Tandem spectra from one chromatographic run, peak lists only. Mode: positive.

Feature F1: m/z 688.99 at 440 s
strong (>30%): 688.78 687.44 679.46 447.25 301.22 279.20 250.18 243.23 203.08 199.10 177.11 151.08 141.16 133.08

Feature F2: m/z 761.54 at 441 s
strong (>30%): 761.54
medium (5-30%): 133.08
weak (<5%): 739.90 737.90 719.89 669.36 602.00 535.28 315.23 243.22 177.10 175.13 141.16 102.06

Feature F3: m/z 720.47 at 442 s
strong (>30%): 720.47
medium (5-30%): 678.46 503.29 250.17 242.18 235.15 219.15 199.19 177.11 175.12 161.11 141.16 133.08 117.09

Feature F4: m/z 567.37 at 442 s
strong (>30%): 567.37
medium (5-30%): 567.02 505.11 465.21 374.20 373.20 307.13 290.97 275.93 191.01 177.10 161.11 145.08 141.16

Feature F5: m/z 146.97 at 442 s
strong (>30%): 133.95 131.96 123.96 121.96 105.95 103.95
medium (5-30%): 133.78 132.96 131.05 96.98 48.27
weak (<5%): 134.96 123.91 88.91

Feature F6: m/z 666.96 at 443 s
strong (>30%): 622.01
medium (5-30%): 665.43 664.08 663.75 623.01 539.99 507.39 503.29 339.22 311.28 199.20 175.13 147.10 133.08

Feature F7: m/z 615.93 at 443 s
strong (>30%): 613.48 613.44 610.00 537.25 461.25 331.20 273.23 205.14 204.06 202.02 191.12 187.12 177.10 133.08

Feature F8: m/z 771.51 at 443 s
strong (>30%): 771.51
medium (5-30%): 771.58 769.48 749.93 689.92 685.93 603.39 445.26 363.31 301.70 244.22 177.11 175.13 171.17

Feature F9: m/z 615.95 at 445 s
strong (>30%): 615.75 614.40 549.37 506.64 475.83 411.30 250.17 237.16 237.13 207.01 171.18 154.04 141.16 133.08

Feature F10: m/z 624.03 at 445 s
strong (>30%): 622.03
medium (5-30%): 540.00 477.99
weak (<5%): 624.03 558.02 541.01 475.99 455.99 415.97 413.98 393.97 331.95

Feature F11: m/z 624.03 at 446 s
strong (>30%): 622.03
medium (5-30%): 540.01 477.99
weak (<5%): 558.02 475.99 455.99 415.97 413.98 393.97 331.95

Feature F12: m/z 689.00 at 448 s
strong (>30%): 686.44 679.45 586.43 548.86 544.79 279.20 210.09 199.16 175.95 172.02 171.10 170.09 165.58 141.17

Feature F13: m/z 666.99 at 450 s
strong (>30%): 622.03
medium (5-30%): 665.44 664.10 663.51 623.03 622.12 540.01 415.23 339.23 311.29 177.11 163.76 133.08 117.09

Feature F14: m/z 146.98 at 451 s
strong (>30%): 133.96 131.96 123.96 121.97 105.95 103.96
medium (5-30%): 134.96 132.97 124.97 123.38 122.97 98.77 91.55 76.12

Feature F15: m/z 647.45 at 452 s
strong (>30%): 647.46 133.08
medium (5-30%): 645.03 644.49 441.47 429.29 426.92 301.22 234.59 214.11 191.14 166.42 130.54 99.08

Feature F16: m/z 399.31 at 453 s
strong (>30%): 399.31 229.92 115.96
medium (5-30%): 393.97 374.95 315.99 271.93 254.92 219.21 149.98 131.98 117.96 113.96 100.96

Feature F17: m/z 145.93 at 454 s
strong (>30%): 133.96 131.96 123.96 121.97 105.95 103.96
medium (5-30%): 132.96 122.97 102.89
weak (<5%): 128.96 117.33 97.84 94.72 83.13

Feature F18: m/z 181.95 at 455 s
strong (>30%): 100.90 97.97
medium (5-30%): 163.99 148.97 141.96 141.92 136.95 126.97 124.04 113.97 101.90 98.90 96.94 86.05

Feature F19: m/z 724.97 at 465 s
strong (>30%): 703.95 701.96
medium (5-30%): 683.95 658.04 655.00 582.01 568.14 496.70 493.24 456.75 450.99 439.74 263.06 110.08

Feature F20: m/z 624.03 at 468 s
strong (>30%): 622.03
medium (5-30%): 540.00 477.99
weak (<5%): 624.03 558.02 475.99 455.99 415.97 393.97

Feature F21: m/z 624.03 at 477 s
strong (>30%): 622.03
medium (5-30%): 540.00 477.99
weak (<5%): 624.03 558.01 475.99 455.99 415.97 393.97

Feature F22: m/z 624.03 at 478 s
strong (>30%): 622.03
medium (5-30%): 540.01
weak (<5%): 624.03 558.01 477.99 475.99 455.99 415.97 393.97

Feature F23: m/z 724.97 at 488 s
strong (>30%): 703.95 701.95
medium (5-30%): 724.97 713.95 711.96 711.95 704.94 702.96 683.94 681.95 562.00 550.24 476.88 280.37

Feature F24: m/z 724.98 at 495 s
strong (>30%): 701.96
medium (5-30%): 711.96 703.95 703.16 702.95 685.95 683.94 637.94 622.02 582.02 578.91 563.14 559.91 175.06

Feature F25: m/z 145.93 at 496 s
strong (>30%): 133.96 131.96 123.96 121.97 105.95 103.96
medium (5-30%): 128.97 124.97 122.97 103.67 102.90 82.37 68.05 58.97

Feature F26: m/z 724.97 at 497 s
strong (>30%): 703.96 701.96
medium (5-30%): 724.97 711.96 702.96 685.95 683.95 681.95 637.94 629.07 622.03 602.03 599.91 478.95

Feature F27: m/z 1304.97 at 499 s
strong (>30%): 703.96 701.96
medium (5-30%): 1304.97 1167.14 713.95 711.95 704.96 702.96 685.94 683.95 640.97 622.03 605.74 165.22

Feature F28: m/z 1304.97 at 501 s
strong (>30%): 703.96 701.96
medium (5-30%): 1304.98 1159.60 973.01 713.96 711.96 704.06 702.96 683.95 622.02 602.02 582.01 214.91

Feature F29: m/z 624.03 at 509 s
strong (>30%): 622.03
medium (5-30%): 540.00
weak (<5%): 624.03 558.01 477.99 475.99 455.99 413.97 393.97

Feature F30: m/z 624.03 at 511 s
strong (>30%): 622.03
medium (5-30%): 540.00
weak (<5%): 558.02 477.99 475.99 455.99 393.97

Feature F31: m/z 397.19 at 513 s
strong (>30%): 295.97 245.93 115.96
medium (5-30%): 393.97 373.96 247.93 243.94 229.92 159.97 141.95 136.95 129.97 114.96 97.97

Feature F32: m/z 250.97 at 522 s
strong (>30%): 115.96
medium (5-30%): 208.92 208.12 200.87 191.11 180.60 177.91 171.04 167.91 159.86 152.95 149.00 133.97 113.96

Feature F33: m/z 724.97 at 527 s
strong (>30%): 711.96 703.95 701.96 683.95
medium (5-30%): 724.98 713.95 682.97 681.95 663.93 602.03 561.99 560.99 519.74 363.79

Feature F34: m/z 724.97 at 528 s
strong (>30%): 703.95 701.96
medium (5-30%): 724.98 713.95 711.95 704.96 702.97 685.94 683.95 682.97 681.94 582.04 582.01 381.51

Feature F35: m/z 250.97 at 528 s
strong (>30%): 133.97 115.96
medium (5-30%): 209.95 203.94 175.88 167.92 164.92 156.89 156.43 152.94 149.90 114.96 91.85 83.98

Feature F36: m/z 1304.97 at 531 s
strong (>30%): 703.96 701.96
medium (5-30%): 1304.96 713.95 711.95 704.96 702.96 685.94 683.95
weak (<5%): 712.96 705.98 684.95 684.08 282.40

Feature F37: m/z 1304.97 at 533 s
strong (>30%): 703.96 701.96
medium (5-30%): 1304.97 713.96 711.95 704.96 704.07 702.96 685.95 683.95
weak (<5%): 712.96 684.98 681.95 602.02

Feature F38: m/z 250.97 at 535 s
strong (>30%): 133.97 115.96
medium (5-30%): 211.95 185.40 185.00 182.91 172.86 170.92 168.92 167.92 164.99 114.96 113.96 62.48

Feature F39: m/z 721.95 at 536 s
strong (>30%): 711.95 701.96 683.94
medium (5-30%): 702.97 684.09 681.96 602.01 595.82 582.02 549.95 540.00 520.04 284.96 102.07

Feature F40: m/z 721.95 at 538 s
strong (>30%): 701.96
medium (5-30%): 711.97 703.96 695.63 681.95 663.10 602.02 584.67 583.87 582.01 499.11 476.59 381.52 169.95

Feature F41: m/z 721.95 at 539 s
strong (>30%): 701.96
medium (5-30%): 711.95 702.95 683.94 682.96 681.96 623.04 622.02 617.94 526.48 426.83 282.96 172.87 144.99

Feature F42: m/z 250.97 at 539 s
strong (>30%): 133.97 115.96
medium (5-30%): 235.87 220.82 205.94 185.92 184.96 177.91 167.91 165.00 151.98 141.96 117.96 114.96

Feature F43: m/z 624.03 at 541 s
strong (>30%): 622.03
medium (5-30%): 540.00 477.99
weak (<5%): 558.01 475.99 455.99 415.97 393.97 331.95

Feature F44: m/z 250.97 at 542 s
strong (>30%): 133.97 115.96
medium (5-30%): 222.91 212.12 208.95 206.42 195.09 167.92 165.98 151.98 149.14 114.96 113.96 111.97

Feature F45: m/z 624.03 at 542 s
strong (>30%): 622.03
medium (5-30%): 540.00
weak (<5%): 624.03 558.01 477.99 475.99 455.99 415.97 393.97

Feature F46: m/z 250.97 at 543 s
strong (>30%): 133.97 115.96
medium (5-30%): 244.88 205.91 203.94 197.91 183.91 150.96 149.98 131.98 116.96 113.96 110.90 64.10

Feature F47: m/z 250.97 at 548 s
strong (>30%): 115.96
medium (5-30%): 222.91 198.86 181.91 178.92 167.91 166.93 152.95 146.92 135.57 133.97 116.96 99.99 93.97

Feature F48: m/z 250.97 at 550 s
strong (>30%): 115.96
medium (5-30%): 191.11 185.93 177.91 170.99 168.92 160.99 151.98 149.90 133.97 117.96 116.96 113.96 98.99

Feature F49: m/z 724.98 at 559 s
strong (>30%): 703.96 701.96
medium (5-30%): 724.98 711.95 702.96 685.96 683.95 663.93 602.02 582.01 545.82 530.04 523.00 434.97

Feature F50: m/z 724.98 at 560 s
strong (>30%): 703.95 701.96
medium (5-30%): 712.95 711.95 702.96 685.96 681.96 622.03 602.02 582.04 560.99 436.78 420.15 152.06

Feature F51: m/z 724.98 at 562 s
strong (>30%): 703.95 701.96
medium (5-30%): 724.95 711.95 704.96 702.95 683.95 681.95 637.95 582.01 560.99 497.99 405.25 347.93

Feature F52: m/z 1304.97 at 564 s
strong (>30%): 703.96 701.96
medium (5-30%): 1304.99 713.96 711.95 702.96 685.94 683.95 622.02 602.02
weak (<5%): 705.98 704.97 681.65 678.92

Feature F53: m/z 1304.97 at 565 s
strong (>30%): 703.95 701.96
medium (5-30%): 1304.97 713.95 711.96 704.96 702.97 685.95 683.95
weak (<5%): 842.57 702.13 686.95 624.09 291.24

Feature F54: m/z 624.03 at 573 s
strong (>30%): 622.03
medium (5-30%): 540.00 477.99
weak (<5%): 624.03 558.01 475.99 455.99 415.97 413.98 393.97 331.95

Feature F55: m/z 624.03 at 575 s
strong (>30%): 622.03
medium (5-30%): 540.00
weak (<5%): 624.03 558.01 477.99 475.99 455.99 393.97

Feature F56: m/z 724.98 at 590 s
strong (>30%): 711.96 703.96 701.96
medium (5-30%): 713.95 702.96 683.95 682.93 682.03 681.95 629.49 622.03 521.53 259.73 159.08

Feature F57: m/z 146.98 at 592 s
strong (>30%): 133.96 131.96 123.96 121.97 105.95 103.96
medium (5-30%): 125.97 120.11 104.95 98.29 81.68 80.16 60.95 47.19

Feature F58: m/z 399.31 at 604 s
strong (>30%): 399.30 373.96 331.95 247.94 131.97 117.96 115.96
medium (5-30%): 375.95 353.96 311.95 246.99 185.88 125.99 98.96

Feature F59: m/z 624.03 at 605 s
strong (>30%): 622.03
medium (5-30%): 558.01 540.00 477.99
weak (<5%): 624.03 541.01 475.99 455.99 415.97 413.98 393.97 331.95

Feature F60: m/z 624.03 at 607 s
strong (>30%): 622.03
medium (5-30%): 540.01
weak (<5%): 558.01 477.99 475.99 455.98 415.97 413.97 393.97

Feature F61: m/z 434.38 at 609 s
strong (>30%): 434.38 285.30 284.29
medium (5-30%): 416.36 370.42 283.93 262.97 240.23 201.96 135.93 127.99 124.08 102.10 95.09

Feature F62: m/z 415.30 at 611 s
strong (>30%): 415.30 413.33
medium (5-30%): 412.30 407.84 370.94 332.90 322.14 316.21 268.26 244.30 240.27 176.99 150.98 149.94

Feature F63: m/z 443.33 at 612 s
strong (>30%): 443.33
medium (5-30%): 441.35 440.33 424.01 353.79 349.09 340.36 291.87 275.02 248.87 171.07 166.07 147.03 94.07

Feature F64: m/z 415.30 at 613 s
strong (>30%): 415.30
medium (5-30%): 413.30 374.78 365.33 312.33 309.11 295.19 286.80 236.88 219.88 207.99 196.09 146.04 52.83

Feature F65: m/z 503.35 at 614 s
strong (>30%): 503.35
medium (5-30%): 501.37 500.35 497.48 461.05 442.26 362.18 321.76 312.28 167.56 144.55 143.71 101.96 93.05

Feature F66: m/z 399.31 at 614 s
strong (>30%): 399.30 133.97 115.96
medium (5-30%): 373.97 347.99 269.94 269.34 247.93 229.92 159.97 131.97 117.96 116.97 98.96

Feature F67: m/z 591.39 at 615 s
strong (>30%): 591.39
medium (5-30%): 589.40 573.76 485.87 345.15 332.16 328.17 301.16 245.95 155.60 146.09 133.08 102.06 91.21

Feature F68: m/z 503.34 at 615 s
strong (>30%): 503.34
medium (5-30%): 503.43 501.36 500.34 438.31 417.57 349.72 295.10 289.16 268.29 185.52 162.93 142.22 61.37

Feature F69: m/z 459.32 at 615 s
strong (>30%): 459.32
medium (5-30%): 457.33 456.31 414.81 400.36 372.72 312.31 212.03 188.09 126.97 114.96 104.10 96.35 74.94

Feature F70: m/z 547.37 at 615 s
strong (>30%): 547.37 545.38
medium (5-30%): 544.37 528.34 397.02 357.68 322.93 287.56 284.63 264.07 168.05 165.10 134.00 95.08

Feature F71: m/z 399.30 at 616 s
strong (>30%): 399.30 296.29 117.96 115.96
medium (5-30%): 395.96 373.95 338.34 311.94 290.92 247.93 246.92 245.98 177.98 113.96

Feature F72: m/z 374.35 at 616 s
strong (>30%): 374.35 312.32
medium (5-30%): 372.27 356.35 313.32 304.15 287.10 269.30 269.25 268.33 268.29 186.04 158.99 102.09

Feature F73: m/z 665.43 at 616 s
strong (>30%): 665.43 622.02
medium (5-30%): 665.56 663.45 623.02 621.47 603.06 479.80 410.77 398.19 175.13 159.96 155.10 102.07

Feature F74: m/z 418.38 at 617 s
strong (>30%): 418.38 312.32
medium (5-30%): 416.29 400.37 313.32 310.07 269.30 269.26 268.30 268.26 235.86 177.03 149.97 102.09

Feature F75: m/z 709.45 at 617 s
strong (>30%): 709.45
medium (5-30%): 709.29 707.46 622.01 594.00 585.82 470.11 311.19 259.52 254.64 221.66 177.11 144.07 133.08

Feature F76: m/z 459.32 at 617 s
strong (>30%): 459.32
medium (5-30%): 457.33 456.32 444.40 418.83 418.29 387.82 356.34 313.32 312.32 288.93 193.07 176.80 102.09

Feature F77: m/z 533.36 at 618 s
strong (>30%): 533.36 531.39
medium (5-30%): 459.29 406.71 217.60 201.08 192.57 146.09 121.97
weak (<5%): 366.91 349.75 260.19 240.24 232.81

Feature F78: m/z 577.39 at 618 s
strong (>30%): 577.39 575.41
medium (5-30%): 577.48 575.36 574.84 409.18 399.04 387.33 169.20 167.09 159.06 155.10 138.02 102.06

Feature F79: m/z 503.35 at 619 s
strong (>30%): 503.35 501.36 500.35
medium (5-30%): 503.44 501.81 402.77 312.32 268.26 231.95 166.09 160.98 132.90 80.87 77.73

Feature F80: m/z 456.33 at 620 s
strong (>30%): 456.33
weak (<5%): 456.61 456.17 454.48 429.84 362.81 356.25 329.16 301.89 301.79 235.86 217.10 150.99 142.08

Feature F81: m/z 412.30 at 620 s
strong (>30%): 412.30
medium (5-30%): 228.12
weak (<5%): 412.38 344.93 246.88 186.98 184.99 174.09 173.98 169.96 167.57 156.00 135.97 73.03

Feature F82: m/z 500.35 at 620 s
strong (>30%): 500.36
medium (5-30%): 498.40 478.26 325.40 311.09 304.98 267.95 258.48 192.06 166.09 148.13 137.39 91.05 82.31

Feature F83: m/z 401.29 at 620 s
strong (>30%): 401.28 399.31 115.96
medium (5-30%): 401.39 395.96 374.96 340.35 313.94 311.94 283.26 254.25 229.92 117.96 116.97

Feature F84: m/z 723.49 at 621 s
strong (>30%): 723.48
medium (5-30%): 721.50 720.99
weak (<5%): 723.63 720.50 716.84 520.32 480.33 240.80 222.18 221.13 177.11 175.45 133.09

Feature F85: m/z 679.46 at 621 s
strong (>30%): 679.46
weak (<5%): 679.69 677.57 677.48 676.46 569.02 494.80 343.12 300.48 177.11 166.11 160.05 143.09 133.09

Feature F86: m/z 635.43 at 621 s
strong (>30%): 635.43
weak (<5%): 635.52 635.14 633.46 552.63 416.90 335.00 311.30 232.13 199.00 193.65 149.14 117.09 52.70

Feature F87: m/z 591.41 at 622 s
strong (>30%): 591.41
weak (<5%): 591.56 591.23 589.43 538.52 446.18 422.12 412.21 271.15 269.55 256.94 255.23 182.06 139.03

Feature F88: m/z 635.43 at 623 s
strong (>30%): 635.43
medium (5-30%): 633.45 495.25 323.00 287.10 146.09 133.09
weak (<5%): 407.01 290.10 284.26 213.17 144.07 133.10 92.88

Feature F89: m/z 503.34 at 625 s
strong (>30%): 503.34
medium (5-30%): 501.36
weak (<5%): 388.77 367.16 344.78 332.28 316.17 177.00 166.09 151.08 144.96 142.53 139.10 91.07

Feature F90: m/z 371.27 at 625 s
strong (>30%): 371.27
medium (5-30%): 369.29 268.26
weak (<5%): 368.28 344.45 324.33 268.69 240.26 213.73 213.03 177.00 171.86 136.26 130.02

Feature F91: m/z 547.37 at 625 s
strong (>30%): 547.37 545.39
medium (5-30%): 535.32 494.01 424.73 369.67 360.19 358.92 344.14 268.27 199.21 194.59 174.07 149.13

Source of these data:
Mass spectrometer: maXis
Study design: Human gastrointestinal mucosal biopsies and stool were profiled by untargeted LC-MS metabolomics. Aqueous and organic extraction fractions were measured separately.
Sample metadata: run type: blank; method: aqueous extract, maXis
Title: Human dataset
